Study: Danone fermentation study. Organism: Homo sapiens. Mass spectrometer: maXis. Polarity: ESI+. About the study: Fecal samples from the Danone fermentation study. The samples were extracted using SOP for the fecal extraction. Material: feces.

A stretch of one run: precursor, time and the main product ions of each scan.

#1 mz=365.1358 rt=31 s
M/Z	RA
365.136	999
218.109	39
322.087	29
162.056	26
288.879	26
188.105	25
259.156	25
347.125	24
247.066	23
164.082	21
207.028	21
186.088	20
158.061	19
207.010	19
243.107	19
317.112	19
191.034	18
227.023	18
241.092	18
247.106	18
250.155	18
302.059	18
157.942	17
194.165	17
105.028	16
150.000	16
202.081	16
246.080	16
320.086	16
203.054	15
215.104	15
248.054	15
269.974	15
139.037	15
224.958	15
323.977	15

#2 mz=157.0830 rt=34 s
M/Z	RA
157.084	999
155.028	161
115.963	134
127.011	99
133.052	79
139.034	74
106.992	69
83.069	64
97.062	64
98.063	62
146.075	59
97.023	54
140.069	52

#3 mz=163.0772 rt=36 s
M/Z	RA
163.076	999
105.033	580
139.056	187
106.012	88
131.971	76
140.005	76
144.049	74
85.063	65
160.064	62
84.960	59
139.978	59

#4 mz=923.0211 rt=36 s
M/Z	RA
923.015	999
789.991	538
677.976	391
565.962	168
321.929	145
247.933	129
433.940	88
545.955	82
657.965	82
453.946	63
319.934	62
341.939	56
250.911	55
790.992	53
678.975	51
256.967	50
431.945	49
229.929	48
299.926	45
320.918	44
675.988	41
245.935	39
291.938	37
317.938	37
266.926	35
301.916	35
185.948	32
563.977	31
342.924	31
543.971	31
350.985	29
248.918	28
449.962	28
451.959	28
454.942	27

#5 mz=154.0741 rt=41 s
M/Z	RA
154.076	999
95.049	173
115.046	114
111.080	102
105.037	99
109.060	96
117.093	92
118.092	86
126.093	86
133.012	80
136.038	80
137.027	80
119.079	77
96.044	74
151.040	74
148.034	71
84.045	68
108.085	68
138.010	65
131.044	59
140.043	59
114.029	52

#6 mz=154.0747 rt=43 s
M/Z	RA
154.074	999
134.061	213
133.070	175
125.057	157
118.092	128
114.042	119
119.096	108
96.034	99
145.072	96
129.055	93
142.029	93
151.031	93
131.065	87
122.022	76
131.031	70
83.024	67
136.930	67
149.014	67
152.042	67
74.976	64
99.048	64
136.101	64
95.047	61
110.095	58
111.039	58
107.083	55
147.019	55
109.097	52
113.961	52
117.986	52

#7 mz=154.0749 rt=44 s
M/Z	RA
154.075	999
93.033	169
114.040	153
111.046	128
134.057	128
105.037	120
137.021	110
142.032	92
138.089	84
95.086	79
124.984	74
123.053	72
135.077	66
148.023	64
125.033	61
111.082	59
138.024	54
133.012	51
137.058	49
131.053	46
94.038	43

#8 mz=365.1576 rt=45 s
M/Z	RA
157.084	999
233.082	285
362.342	208
321.122	188
347.125	179
106.035	150
185.041	150
219.056	145
332.121	140
310.770	135
349.109	130
145.018	125
332.739	121
340.220	121
163.071	116
258.022	116
305.097	111
149.012	106
182.059	106
346.159	106
255.115	101
268.988	101
286.995	101
212.077	97
240.107	92
311.122	92
157.166	87
184.041	87
267.095	87
288.146	82
300.886	82
306.160	77
338.007	77

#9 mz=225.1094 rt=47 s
M/Z	RA
225.110	999
160.991	155
123.043	108
165.007	105
179.070	105
207.067	101
179.142	98
207.102	98
129.992	95
206.073	95
151.114	88
150.054	84
180.114	81
137.093	78
154.930	78
166.116	78
143.081	71
177.052	71
197.090	71
213.978	71
197.009	67
219.004	67
121.027	64
210.856	64
158.102	57
184.971	54

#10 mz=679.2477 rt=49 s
M/Z	RA
365.133	999
337.106	878
366.136	353
338.107	111
367.141	47
533.022	44
336.749	42
275.854	39
543.889	34
602.876	31
516.984	30
381.764	28
415.054	28
545.052	28
337.037	26
309.121	25
386.116	25
402.093	25
199.119	24
241.078	24
324.078	24
587.895	24
197.093	23
336.181	23
423.060	23
433.147	23
520.085	23
365.047	22
505.892	22
179.000	21
582.078	21
589.581	21

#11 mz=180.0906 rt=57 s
M/Z	RA
171.086	999
180.093	321
147.033	78
143.102	76
141.018	65
135.059	63
144.060	61
164.043	59
173.055	59
105.035	54
129.950	54
160.032	54
85.067	46
123.012	43
143.089	41
129.020	39
177.041	37

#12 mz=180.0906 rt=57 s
M/Z	RA
171.086	999
180.091	807
162.091	219
125.098	172
177.044	142
129.981	132
162.205	125
107.050	111
144.095	111
163.074	108
109.039	98
143.108	95
105.072	91
163.024	84
151.064	78
163.040	78
137.032	71
161.989	67
171.034	57
151.036	54

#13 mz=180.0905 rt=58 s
M/Z	RA
171.087	999
180.092	978
125.094	234
143.106	210
146.042	115
95.063	99
118.048	99
162.086	93
147.071	91
144.061	88
152.034	85
153.069	83
85.067	75
143.055	72
127.051	67
164.975	61
171.061	61
127.007	59
151.002	59
171.034	48
107.086	43

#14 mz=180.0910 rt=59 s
M/Z	RA
171.085	999
180.091	824
162.081	108
125.095	105
175.027	76
170.970	67
150.020	55
177.001	53
155.974	51
143.105	50
156.999	47
159.074	47
77.039	46
123.040	44
109.043	43
177.057	42
158.074	37
95.973	36
119.045	36
175.071	36
147.050	35
83.088	33
121.067	33
159.032	33
138.029	32
151.064	32
163.071	32
97.966	29
133.015	29
139.036	28
170.867	28
162.038	26

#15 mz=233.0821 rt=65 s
M/Z	RA
105.032	999
209.066	491
160.990	409
216.091	327
133.109	291
215.018	291
203.987	273
193.212	263
106.039	227
212.949	227
188.920	218
191.967	218
210.935	218
218.937	209
86.964	191
125.058	191
191.020	191
216.141	191
216.947	182
230.976	182
201.010	173
187.022	164
215.080	164

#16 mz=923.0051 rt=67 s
M/Z	RA
923.011	999
789.990	508
677.978	380
565.961	222
247.933	134
321.927	125
453.950	114
229.924	82
657.975	74
790.994	71
245.941	66
319.936	66
250.910	60
339.931	54
433.938	48
227.922	47
545.952	47
563.976	45
431.952	43
320.917	41
454.936	40
675.969	39
249.927	38
232.920	35
678.974	35
248.916	32
342.917	26
360.939	26
658.961	26
452.930	25

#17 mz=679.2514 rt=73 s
M/Z	RA
365.136	999
337.106	495
366.136	286
338.106	136
243.104	78
367.144	41
343.014	35
100.903	34
451.907	34
572.056	31
384.906	30
551.973	30
586.100	30
474.545	29
551.697	29
394.991	28
215.019	26
361.350	26
595.921	26
627.567	26
283.033	25
466.995	25
340.057	24
322.077	22
359.017	22
365.007	22
526.826	22
532.734	22
563.583	22
591.136	22
663.158	22
339.119	21
255.312	20
365.080	20
408.059	20
456.841	20

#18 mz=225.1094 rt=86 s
M/Z	RA
225.110	999
140.048	87
159.968	82
167.138	82
99.043	74
103.947	74
208.967	71
209.153	71
154.945	66
168.992	64
184.969	64
188.977	61
188.949	59
97.971	56
106.038	56
145.929	56
175.119	56
223.093	56
136.930	54
141.957	54
174.981	54
105.034	51
111.078	51
197.007	51
126.934	48
83.049	46
163.111	46
204.965	43
207.095	43

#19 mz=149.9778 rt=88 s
M/Z	RA
105.033	999
149.979	702
141.149	156
106.037	99
78.011	84
104.022	84
104.954	80
95.050	69

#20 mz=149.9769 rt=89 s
M/Z	RA
105.034	999
149.978	655
132.002	126
106.036	106
95.035	95
127.080	75
95.051	67
113.030	54

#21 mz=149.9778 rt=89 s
M/Z	RA
149.977	999
105.032	862
128.016	207
89.062	192
106.038	141
125.057	126
127.020	121
110.005	111
136.969	106
126.042	101
122.018	96
132.001	96

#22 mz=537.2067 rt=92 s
M/Z	RA
337.105	999
225.109	360
338.109	230
337.057	91
365.130	59
355.197	56
223.088	54
496.353	54
303.085	53
419.122	51
352.086	50
488.487	50
329.038	48
127.909	46
194.924	46
105.034	45
178.072	43
347.014	43
228.912	41
196.135	40
321.063	40
440.273	40
273.032	35
289.032	35
412.957	35
253.020	33
266.982	31
400.992	31
221.050	30
221.122	30
366.132	30
520.079	30
419.779	28
207.098	26
335.180	26
431.940	26

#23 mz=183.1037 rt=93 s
M/Z	RA
183.102	999
159.969	437
97.066	342
125.060	263
141.958	250
165.089	250
113.963	194
99.042	151
124.081	138
172.057	131
162.026	102
177.979	99
97.969	92
92.057	89
138.997	89
131.972	85
136.952	82
95.084	76
113.059	76
147.081	72
147.044	69
141.979	66
140.946	62
156.972	53

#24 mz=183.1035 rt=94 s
M/Z	RA
159.969	999
165.089	929
141.959	529
97.064	303
125.064	278
97.970	270
113.963	218
177.982	215
115.980	196
160.056	185
155.104	170
96.974	159
95.083	148
137.095	141
105.072	118
96.084	96
141.091	96
149.025	93
109.090	89
137.010	89
149.981	89
119.087	81
181.019	81
93.070	78
145.097	78
153.052	78
83.049	74
144.133	70

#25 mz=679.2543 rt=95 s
M/Z	RA
365.136	999
337.104	417
366.143	204
338.113	127
365.083	71
610.108	40
139.034	39
337.039	30
367.143	30
364.975	28
496.105	25
133.047	24
243.098	24
291.084	24
322.071	24
563.735	24
285.059	23
417.106	23
482.586	22
460.096	21
479.050	21
653.969	21
364.720	21
416.904	21
424.137	21
619.072	21
633.099	21

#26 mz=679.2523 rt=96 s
M/Z	RA
365.137	999
337.103	577
366.138	270
338.110	66
339.108	44
324.119	31
368.136	29
513.518	25
488.007	24
135.081	22
236.030	22
338.054	21
182.214	20
335.214	20

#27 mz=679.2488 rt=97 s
M/Z	RA
365.136	999
337.104	462
366.139	243
338.109	80
365.056	45
139.041	29
365.210	29
297.017	28
123.045	23
397.083	23
91.047	21
363.225	20

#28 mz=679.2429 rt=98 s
M/Z	RA
365.135	999
337.104	697
338.101	215
366.142	209
366.107	53
396.924	39
367.134	30
236.080	29
491.002	29
571.969	27
159.108	26
265.098	26
296.691	26
257.094	25
404.924	25
365.052	24
361.345	23
587.927	22
365.238	21
533.515	21
677.233	21
182.047	20
364.820	20

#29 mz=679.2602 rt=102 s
M/Z	RA
365.135	999
337.102	485
366.136	389
338.109	98
366.071	47
338.078	44
461.096	43
398.139	34
323.003	33
367.156	33
335.887	31
583.100	30
382.943	29
139.039	28
422.964	28
415.038	27
539.000	27
213.049	26
392.089	24
437.125	24
549.168	24
590.028	24
284.009	23
290.995	23
337.051	23
339.103	23
374.015	23
504.243	23
152.046	22
277.098	22
328.927	22
367.130	22
479.984	22
483.161	22
340.110	21
578.771	21

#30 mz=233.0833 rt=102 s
M/Z	RA
233.079	999
197.015	107
209.067	51
179.095	50
105.030	45
163.015	44
140.039	41
209.239	41
139.036	39
179.005	39
219.973	39
215.020	36
192.085	35
151.080	33
210.950	32
141.094	30
143.070	29

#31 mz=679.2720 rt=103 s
M/Z	RA
365.135	999
337.105	595
366.139	304
338.106	95
367.141	56
484.503	43
291.084	41
337.064	34
255.985	30
572.020	30
596.560	30
336.907	29
509.336	29
363.902	26
365.203	26
390.976	26
406.075	26
422.120	25
502.567	25
105.031	23
595.156	23
215.062	23
448.875	23
147.040	22
456.675	22
560.128	22
208.067	21
373.069	21
139.046	20
338.058	20
423.128	20

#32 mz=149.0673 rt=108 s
M/Z	RA
105.035	999
106.035	207
132.009	113
131.970	88
118.045	79
135.051	79
108.988	72
122.018	66
113.963	57

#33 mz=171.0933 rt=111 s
M/Z	RA
155.974	999
164.853	942
135.043	885
169.046	799
125.097	771
105.032	742
143.986	742
127.031	685
155.107	685
130.004	656
162.008	628
139.036	542
146.960	542
130.068	514
152.069	514
169.007	457

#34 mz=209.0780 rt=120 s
M/Z	RA
209.079	999
149.061	209
190.144	104
105.035	91
192.059	82
84.083	77
149.131	61
196.074	51
110.028	49
162.127	49
176.971	49
193.084	47
81.072	46
135.080	46
132.045	44
169.006	44
109.068	42
167.115	42
200.084	42
118.965	40
187.084	40
190.087	40
153.088	39
119.085	37
145.003	37
204.974	37
162.053	35
166.112	35
207.090	35
150.056	33
147.042	28

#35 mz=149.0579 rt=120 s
M/Z	RA
149.059	999
105.033	214
137.013	23
105.062	20
132.005	19
106.033	18
139.049	16
117.037	15
93.068	13
134.085	13

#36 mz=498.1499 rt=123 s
M/Z	RA
185.081	999
498.151	605
153.056	234
170.056	193
154.065	191
115.040	159
299.120	126
186.077	121
97.028	110
227.096	105
281.103	100
209.083	94
268.073	88
317.125	88
87.044	86
317.083	86
133.052	83
127.038	81
337.115	81
158.998	78
406.125	75
347.131	67
451.496	67
221.012	65
496.234	64
175.069	62
228.093	61
283.043	57
338.102	57
177.056	56
353.089	56
253.105	54
254.180	54
411.123	54
432.119	54
126.972	53

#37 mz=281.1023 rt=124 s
M/Z	RA
268.071	999
259.066	455
185.080	400
232.059	303
223.054	298
277.075	238
263.090	174
169.049	159
202.048	146
264.098	135
153.056	129
251.098	127
188.073	125
158.998	119
259.035	114
139.041	105
203.018	105
134.996	99
211.058	99
85.030	97
171.040	94
192.080	87
115.047	85
176.034	85
170.998	82
98.976	80
237.027	79
146.060	72
207.015	72
214.004	72
116.986	65
128.988	64
137.026	64
170.055	64
203.052	64
206.049	64

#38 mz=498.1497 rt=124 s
M/Z	RA
185.080	999
498.153	296
227.091	222
153.056	152
209.077	99
186.084	84
154.063	80
115.040	77
299.113	69
281.103	68
185.007	64
133.047	60
317.117	56
317.076	55
197.078	49
219.019	48
237.022	41
170.058	38
163.037	37
182.054	36
268.074	35
333.041	35
244.059	34
416.118	31
168.074	30
177.006	29
259.071	29
337.100	29
135.037	28
290.067	27
152.991	26
189.044	26
261.060	26
301.065	26
489.183	26
275.068	25

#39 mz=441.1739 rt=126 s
M/Z	RA
441.171	999
337.108	149
233.068	110
338.104	91
157.059	74
403.275	66
389.081	63
396.096	63
335.024	61
380.666	61
426.243	59
331.089	57
219.058	56
364.102	56
365.123	56
410.156	56
215.129	54
317.221	54
183.112	51
215.068	51
259.078	51
320.107	49
216.174	47
213.041	46
224.072	46
390.169	46
135.104	44
211.972	44
269.095	44
290.812	44
415.127	44
124.074	42
184.063	42
259.114	42
374.059	42
429.690	42

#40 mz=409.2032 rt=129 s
M/Z	RA
409.200	999
391.199	352
105.036	122
86.094	96
297.026	96
190.032	93
185.094	90
337.068	90
391.248	90
407.142	90
278.017	87
359.217	87
311.903	82
129.054	79
139.041	79
132.070	76
187.027	76
268.140	76
293.070	76
340.172	73
81.067	70
196.102	70
250.087	70
308.115	70
371.121	70
152.103	67
163.033	67
285.063	67
109.066	64
275.109	64
306.916	64
310.918	64
381.032	64
308.878	61
319.124	61
366.152	61
